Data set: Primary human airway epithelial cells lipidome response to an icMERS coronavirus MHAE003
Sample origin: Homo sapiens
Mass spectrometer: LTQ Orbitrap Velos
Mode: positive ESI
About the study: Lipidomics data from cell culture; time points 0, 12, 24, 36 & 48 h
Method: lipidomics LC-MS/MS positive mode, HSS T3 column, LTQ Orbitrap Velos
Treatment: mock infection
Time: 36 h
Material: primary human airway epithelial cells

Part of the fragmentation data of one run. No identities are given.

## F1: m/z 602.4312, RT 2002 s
593.7018 4
585.5840 23
584.5098 28
583.5794 12
566.4379 5
556.5989 5
546.4556 14
545.7567 4
543.8553 5
526.5043 3
516.5332 6
515.4400 100
503.5088 8
490.5310 8
489.4816 8
480.4734 3
479.1818 3
462.5439 3

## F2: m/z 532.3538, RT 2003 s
515.5547 55
514.4998 100
513.5388 33
497.5389 20
496.4669 14
489.4903 24
488.7726 15
486.4367 9
476.3304 94
475.3813 27
474.4723 11
473.4365 23
472.7339 18
471.9568 18
456.4529 9
447.3881 27
420.3997 20
419.4907 19

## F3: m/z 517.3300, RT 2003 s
517.3349 28
499.4108 1
461.2711 100
460.2682 25
443.2597 2
442.2613 1
405.2083 95
404.2056 57
403.2018 10
349.1452 6
348.1428 7
347.1422 2
229.2079 1
228.2029 2
227.1998 12
128.9532 1

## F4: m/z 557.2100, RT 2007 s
548.8824 1
547.9406 1
540.0629 100
538.5493 11
521.4121 1
501.4086 4
500.3762 3
499.4432 2
497.5827 1
496.8879 2
483.4302 1
472.2979 2
444.4332 1
439.3199 1
438.4459 2
371.1894 2
340.0283 11
183.1401 9

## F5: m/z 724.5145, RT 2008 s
707.5896 4
706.5702 9
705.6222 3
681.5885 2
665.7769 1
664.6208 2
663.8279 2
639.3730 2
630.6111 19
626.7092 5
625.6094 8
600.6747 2
599.6212 3
227.1109 19
210.1289 100
199.1339 15
196.1079 3
153.1072 2

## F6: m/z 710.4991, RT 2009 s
693.5547 1
692.5499 5
691.7455 4
675.6003 1
674.7723 3
654.2643 2
652.5388 2
651.6451 2
650.6224 2
649.8982 2
624.8779 2
612.6934 2
611.4885 2
589.6666 1
569.6053 2
196.8073 3
196.1199 100
195.0082 16

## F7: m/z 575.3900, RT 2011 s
558.5389 15
557.4989 100
556.5229 30
539.5298 9
531.5200 10
530.4335 12
529.5466 8
519.0932 98
517.4493 60
516.4000 85
515.3768 71
501.5750 10
487.4423 15
463.3648 49
462.5080 21
459.4500 8
445.4303 11
421.3976 16

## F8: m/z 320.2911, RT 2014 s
303.1921 8
302.3168 100
301.3127 62
292.3492 12
284.3297 7
276.3361 8
264.3279 6
263.3105 22
236.7321 10
218.2347 8
189.1352 8
179.1866 10
166.0179 10
151.1882 17
147.1816 10
137.1770 18
135.1408 7
113.0558 8

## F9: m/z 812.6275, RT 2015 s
735.3004 1
725.5192 1
627.5301 12
605.5475 30
443.2429 1
428.9004 1
403.1848 1
265.2535 2
227.1984 2
207.9971 100
184.0724 32
146.9813 2
133.9572 1
124.9995 1
123.1162 1
120.9656 16
110.0207 4
95.0855 2

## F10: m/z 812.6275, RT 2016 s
795.6805 8
794.6656 25
769.1661 4
754.7435 12
753.6414 16
752.6476 7
727.5555 13
725.6609 43
714.6935 20
700.7721 5
671.6508 5
627.6017 41
605.7258 53
515.3997 100
459.2615 8
298.2879 28
207.9796 45
184.0780 9

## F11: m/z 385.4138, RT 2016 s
367.3372 3
366.3647 2
329.1290 4
324.3304 2
323.3293 4
271.3184 2
270.3143 6
217.1213 100
216.1139 2
189.0903 26
188.0824 8
161.0951 1
149.0588 2
123.1162 1
109.1010 2
103.0750 2
97.1007 1
95.0853 2

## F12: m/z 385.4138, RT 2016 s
368.3198 5
367.3681 26
366.4227 3
339.4111 2
329.1698 8
327.3038 2
325.3172 2
311.3425 3
301.2913 3
293.3644 2
273.2298 2
259.2424 2
255.2998 2
241.1855 2
217.9792 2
217.1355 100
189.1231 11
103.1236 1

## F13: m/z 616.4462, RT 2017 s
599.5248 55
598.6094 70
597.7473 17
558.6177 31
557.6779 12
531.5239 12
529.4891 39
518.5872 19
517.4289 100
516.4359 29
515.4870 77
504.4693 32
503.4961 75
502.4931 14
477.5199 11
476.4309 33
461.3997 13
431.3852 15

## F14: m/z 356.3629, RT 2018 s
356.3647 58
340.2869 17
339.3849 100
338.4108 22
315.2663 7
311.3631 12
310.3627 5
301.3213 74
296.3697 10
295.3144 5
273.2366 97
269.1842 5
245.1759 12
231.2292 35
217.1972 10
203.2135 21
189.1840 5
90.0568 12

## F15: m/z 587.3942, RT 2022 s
570.5351 20
569.5386 100
568.7724 18
556.4509 7
551.6041 25
541.5394 8
531.5097 37
530.5553 12
529.4504 58
527.4753 18
526.7369 9
515.4138 19
500.5083 8
485.5137 11
475.4164 9
461.4861 8
393.0487 7
369.2530 7

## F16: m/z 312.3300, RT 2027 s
295.2590 12
294.2469 23
284.3547 5
280.3136 2
270.3395 2
257.1330 2
256.2734 100
254.2614 4
240.2510 33
239.2802 12
227.1697 2
139.1762 2
137.1431 2
125.0957 3
124.1353 2
118.1352 1
97.1119 3
83.0564 2

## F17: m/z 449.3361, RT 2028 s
432.4070 8
431.4477 100
430.4582 5
421.3877 6
419.3647 6
417.4509 3
413.4263 11
403.2924 8
393.2859 7
391.4215 13
389.3284 16
375.4454 7
347.3250 4
307.3502 3
247.2066 6
151.0736 3
137.0298 3
123.0068 7

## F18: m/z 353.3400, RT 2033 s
353.3372 100
335.3304 8
317.3198 8
297.1839 10
191.1786 9
165.1632 7
163.1475 7
151.1477 15
149.1322 16
137.1321 13
125.1321 8
125.0957 10
123.1164 20
121.1008 8
111.1166 22
109.1010 37
97.1010 23
95.0853 16

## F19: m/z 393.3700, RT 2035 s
393.3645 11
376.2869 55
375.3814 100
357.3616 13
351.3996 16
347.3921 4
337.3418 6
335.3676 76
333.3092 6
281.1872 8
263.2470 5
193.1371 4
165.1272 6
151.0853 8
149.0043 5
137.1201 7
123.0886 7
109.1248 8

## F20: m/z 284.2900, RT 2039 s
267.1905 41
266.1796 100
256.2582 12
252.1702 7
249.1037 11
248.2495 22
247.2150 7
241.9319 20
238.0326 6
227.2271 9
226.2775 10
224.2820 19
214.2303 10
206.2263 6
202.1521 21
200.2116 8
198.8357 7
166.0584 11

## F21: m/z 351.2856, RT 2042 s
334.3745 7
333.3340 100
315.3295 17
295.3172 8
293.3115 8
277.3262 7
267.2572 8
253.2307 8
249.2115 7
239.2250 8
225.1754 9
207.1603 9
179.1622 7
165.1406 9
151.1060 9
137.1410 9
123.1276 10
109.1475 10

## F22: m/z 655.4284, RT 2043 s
638.5795 90
637.6352 100
636.6565 18
599.3436 73
597.6390 21
596.5375 11
595.6026 46
583.7953 13
581.5337 14
570.2521 15
567.5911 11
543.5248 11
535.6111 19
523.6330 20
493.3453 15
427.3328 11
370.4502 25
286.3539 18

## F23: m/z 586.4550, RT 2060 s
569.3835 55
568.5431 100
551.5544 14
542.4396 9
530.5302 48
529.4841 13
528.4129 8
526.5526 15
512.5872 9
501.4319 20
499.4780 7
493.2070 9
488.2812 9
485.4800 7
484.4528 8
474.3504 10
466.3881 7
349.3858 8

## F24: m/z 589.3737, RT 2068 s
574.2341 9
572.6564 15
571.5582 100
570.5453 22
553.5689 16
544.7745 9
543.5734 12
533.4996 15
531.6168 40
530.5497 78
529.5405 43
528.7900 10
515.5516 21
504.3718 11
499.5822 11
477.5078 22
459.4498 10
449.3909 11

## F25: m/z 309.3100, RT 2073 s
292.3555 5
291.3449 100
277.3148 8
267.1648 10
253.3066 32
251.2921 10
225.2817 21
221.1165 9
212.9776 4
211.2487 5
199.1515 4
197.2336 12
193.2394 24
165.0558 23
133.1269 6
127.1375 5
125.1102 15
121.1319 4

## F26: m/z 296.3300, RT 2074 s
296.3344 100
278.3429 24
264.2910 8
254.1850 5
239.2875 25
236.2686 17
224.1919 5
213.2249 16
212.2025 16
199.2239 14
198.1458 8
196.2262 5
181.2193 7
139.1513 6
125.0882 6
124.1584 6
111.1424 5
109.1239 5

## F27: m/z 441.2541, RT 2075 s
424.4861 10
423.4388 13
422.5171 5
413.4469 3
395.3559 32
386.2342 3
385.2979 100
367.3221 4
357.3164 2
355.3903 4
339.2609 8
329.2162 6
327.2742 4
315.2093 4
311.2008 5
299.0171 2
275.2751 2
233.1205 3

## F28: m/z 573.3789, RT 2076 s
556.4680 8
555.4993 100
554.6362 11
541.5447 3
538.5031 3
537.7114 4
531.5257 10
530.6263 8
517.4618 24
516.4150 5
515.5554 10
513.5280 3
499.5954 3
488.2681 3
485.3994 3
457.3645 3
441.3012 3
367.2786 3

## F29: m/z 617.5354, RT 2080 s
549.6832 2
549.6251 2
530.4295 100
458.0517 2
363.1664 3
348.3439 3
303.2939 2
280.8361 2
279.9077 3
206.9733 3
140.1422 3

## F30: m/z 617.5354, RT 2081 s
600.6440 12
599.6492 43
598.9489 5
585.6644 4
581.5583 8
573.6271 4
571.5005 4
561.3243 10
559.4897 13
557.4979 11
543.5615 5
532.2849 4
531.4393 6
530.5005 100
529.5098 4
515.5683 4
505.5784 9
441.4155 4

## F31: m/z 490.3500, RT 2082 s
474.2253 2
473.4117 100
471.6517 8
455.3906 15
454.5346 2
444.4842 2
434.3049 12
433.4161 3
432.4285 4
431.4139 7
430.3081 3
406.4849 3
391.4826 3
378.3106 2
329.1964 6
273.8391 2
273.1244 25
151.1156 5

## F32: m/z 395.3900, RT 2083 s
378.3732 8
377.3908 100
359.3633 21
351.3726 11
339.2465 72
337.3372 6
335.2727 10
309.3569 7
233.2082 7
193.2239 9
191.1572 6
165.1389 10
151.0822 16
137.0840 10
125.0500 6
123.1377 12
111.1309 8
109.0461 11

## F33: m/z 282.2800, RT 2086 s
265.2430 100
246.2986 10
240.2778 8
239.2888 11
238.2348 8
226.1992 10
225.2646 16
222.1645 27
212.1780 12
210.1488 14
208.2298 6
206.1710 8
199.1104 12
195.1381 6
184.1798 9
165.1471 10
150.9926 7
128.1125 7

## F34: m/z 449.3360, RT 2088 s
432.3757 5
431.4869 100
430.6688 4
421.4386 4
417.4395 2
413.4812 4
407.1889 2
405.2635 4
393.3147 5
391.4827 5
389.4096 13
376.3852 2
375.4445 6
359.3918 2
333.3700 2
281.3510 2
229.1438 3
137.1828 2

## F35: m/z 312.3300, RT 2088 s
295.2703 15
294.3053 100
284.3538 5
283.6861 5
276.3290 23
256.3069 36
252.2782 5
242.2741 23
241.2816 20
240.2973 12
227.2423 31
226.2437 6
213.2636 20
212.2196 11
199.2329 5
184.1805 5
172.2109 8
97.1199 7

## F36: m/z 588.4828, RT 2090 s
580.0488 16
571.4696 34
570.5446 100
569.7019 13
553.5045 10
552.3199 10
545.5933 10
544.6229 11
532.3598 12
531.5184 10
530.5146 65
528.4530 17
503.2896 21
490.4349 14
487.4859 14
476.4899 17
475.3832 15
383.2312 9

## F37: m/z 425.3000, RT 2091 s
407.4314 24
406.4516 19
397.3781 6
370.0561 4
369.2512 100
368.4203 4
351.3721 8
341.3085 20
323.2706 5
313.2053 6
285.2426 4
233.1758 4
219.1263 7
156.0923 4
155.1103 10
141.1689 9
140.0898 13
99.0625 18

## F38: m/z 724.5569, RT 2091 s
692.4681 3
630.5281 100
518.4059 17
397.7280 2
357.1652 2
272.9748 2
255.2334 3
227.1996 4
199.1687 6
195.0351 28
184.0720 6
171.1374 4
150.0258 2
146.9801 3
140.9170 2
116.9676 9

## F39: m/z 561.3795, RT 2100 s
544.5627 12
543.5651 100
542.6696 29
529.6269 11
526.5948 6
525.6119 14
516.5886 10
515.5612 9
505.3467 12
504.3400 6
503.4899 32
501.5029 27
487.4493 10
485.5670 7
477.5796 7
473.4786 7
448.4549 14
447.5215 6

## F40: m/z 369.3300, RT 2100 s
351.3432 14
327.3436 4
327.0777 5
326.3416 4
324.3256 18
323.3493 4
313.1789 17
285.1822 5
271.1684 4
257.1154 5
245.1533 5
243.1735 6
149.0592 100
123.1162 3
121.0279 12
109.1009 5
97.1012 4
95.0851 6

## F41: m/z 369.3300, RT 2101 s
352.4052 10
351.3888 100
339.3732 14
327.3501 5
313.2905 28
299.3039 3
295.3092 7
285.2711 34
283.3097 4
267.2623 37
257.1911 5
245.2473 3
243.1224 77
229.2148 3
215.2535 3
149.0388 27
111.1420 3
85.0611 61

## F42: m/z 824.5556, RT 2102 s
807.6230 71
806.6416 100
789.7946 14
788.7207 23
781.8593 13
766.7538 19
765.7969 51
764.8660 25
750.7708 15
739.1292 14
737.5952 16
729.2047 20
712.7480 19
711.8741 18
694.7800 15
639.6973 80
639.0706 14
503.5690 19

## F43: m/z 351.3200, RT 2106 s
333.3551 100
315.3456 13
305.3516 17
295.2714 7
281.2551 8
267.2634 12
253.2356 8
249.2842 10
239.2220 9
225.2086 9
221.2025 8
207.2146 13
197.1349 6
193.1765 7
183.1204 7
165.1104 9
137.1254 7
123.1029 8

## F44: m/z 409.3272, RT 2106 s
392.3737 6
391.4290 56
390.4495 10
363.4266 3
354.1142 3
353.3222 100
307.3613 2
247.2943 2
223.2445 2
205.2547 2
179.2013 3
165.1943 3
151.1922 3
139.1766 2
137.1306 4
123.1183 18
111.1527 4
109.1507 5

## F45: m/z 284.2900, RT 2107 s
267.9845 6
267.2821 45
266.2745 100
252.2923 8
249.3062 8
242.2422 13
241.2489 6
224.2040 9
223.1410 7
212.2141 5
202.1465 9
200.1646 8
187.1779 4
171.2055 7
158.2055 5
151.1895 4
116.1455 5
97.1218 8

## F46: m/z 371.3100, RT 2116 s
354.3026 1
353.3542 57
352.4133 8
335.4146 18
329.2219 21
325.3303 1
315.3632 5
311.1531 2
297.3341 1
259.9885 2
259.1583 100
245.2656 2
241.1093 26
203.2052 2
147.0352 25
129.0097 27
111.0530 7
109.1026 1

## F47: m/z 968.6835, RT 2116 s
283.2624 14
227.1999 100
171.1375 14
111.0439 2

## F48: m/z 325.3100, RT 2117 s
325.3059 100
307.2986 64
289.2880 7
163.1475 5
149.1319 5
139.1111 6
137.1322 7
135.1167 9
125.0958 5
123.1165 16
121.1008 11
113.0958 5
111.1166 9
109.1009 19
107.0854 5
99.0803 7
97.1010 17
95.0854 27

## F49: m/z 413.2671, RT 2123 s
396.3723 25
395.3958 100
394.4365 65
377.4643 7
368.4181 10
367.4296 8
357.2812 30
356.2943 17
355.4154 5
353.3465 15
352.4229 15
329.2597 24
301.1650 62
287.2155 5
273.1519 50
245.1465 7
217.1816 12
171.0273 12

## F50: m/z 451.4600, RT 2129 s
434.5323 7
433.4792 59
432.5187 2
423.5062 1
419.4431 2
415.4294 3
405.4830 1
395.3340 6
393.3832 3
391.3612 7
377.4417 14
369.3486 3
349.3859 2
339.3618 1
329.3205 2
219.2410 2
149.1770 2
140.1333 100

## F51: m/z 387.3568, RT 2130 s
370.3545 32
369.1828 100
345.3493 7
331.1496 29
329.3206 11
317.3936 6
303.2625 11
289.2925 6
265.3193 5
261.2452 11
255.2496 5
247.2730 7
219.1480 22
191.2178 7
177.1828 5
163.1913 8
149.1552 6
123.1365 5

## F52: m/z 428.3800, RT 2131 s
411.3635 51
410.3920 100
393.4011 6
392.4284 8
382.4489 19
372.3416 19
371.2428 6
370.3381 6
368.3814 27
341.0310 17
318.9443 12
316.2535 6
311.3531 7
300.3256 11
288.3376 8
270.2534 15
244.2325 24
216.1978 13

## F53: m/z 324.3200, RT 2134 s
306.3415 56
289.3415 55
283.2317 11
282.3376 100
268.3363 12
254.3159 16
239.2629 12
226.2635 24
212.1684 25
198.2073 13
184.1906 18
141.9965 8
125.1144 10
111.0746 30
109.0907 11
97.1267 22
83.1182 18
81.1130 8

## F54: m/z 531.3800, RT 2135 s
489.3106 18
475.2587 81
433.2484 62
419.1966 100
377.1861 53
363.1347 7
325.1557 4
321.1239 2
283.1425 1
269.0920 4
227.0825 6
156.1378 2
123.1164 2
123.0796 1
109.1007 2

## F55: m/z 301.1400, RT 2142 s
292.7944 13
284.3029 30
283.2422 100
282.2633 89
264.7724 17
245.1272 39
243.1536 19
241.2616 33
240.2733 24
233.1978 7
231.0732 22
219.1934 13
217.1495 14
191.1994 9
165.1086 10
161.1009 14
149.1189 8
141.1030 12

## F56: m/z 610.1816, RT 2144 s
489.0526 2
418.9934 9
415.0352 9
400.9830 10
373.0796 2
359.0273 1
355.0688 100
344.9756 5
299.0606 22
285.0085 29
281.0500 12
268.9774 2
239.0939 17
225.0422 2
221.0835 24
167.0547 7
149.0443 14

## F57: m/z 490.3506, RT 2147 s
473.3698 100
472.5620 23
471.5045 5
455.2793 17
453.7751 2
445.4101 1
434.3837 4
433.4521 2
432.3585 3
430.3620 2
427.3978 1
405.2948 1
391.2773 1
378.2890 8
329.1253 16
219.1708 1
151.0909 10

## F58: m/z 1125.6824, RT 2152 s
1107.8221 100
1089.9436 44
1080.0154 46
1065.7136 27
1051.9604 56
1043.7052 52
1040.5527 77
1028.5551 49
1024.5323 34
1016.0520 37
995.4873 36
926.6652 65
825.6787 35
805.6093 44
761.6221 35
707.2695 44
664.4548 46
360.3895 29

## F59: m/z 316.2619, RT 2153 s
308.9642 36
308.3087 26
301.3292 41
299.8956 22
299.2683 100
297.3473 35
292.9622 31
292.2971 27
288.3510 82
279.9669 35
271.8878 67
260.2720 55
259.3065 66
258.2200 39
251.8972 71
231.2151 56
203.2138 26
88.1219 43

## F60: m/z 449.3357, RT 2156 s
432.3961 5
431.3727 100
421.3862 5
419.4198 11
417.3819 5
413.5004 9
403.4510 4
393.3541 8
389.3387 27
375.4048 5
349.3536 3
347.3391 3
335.2512 3
333.3940 4
309.2603 4
165.1549 3
123.0758 7
109.0353 3
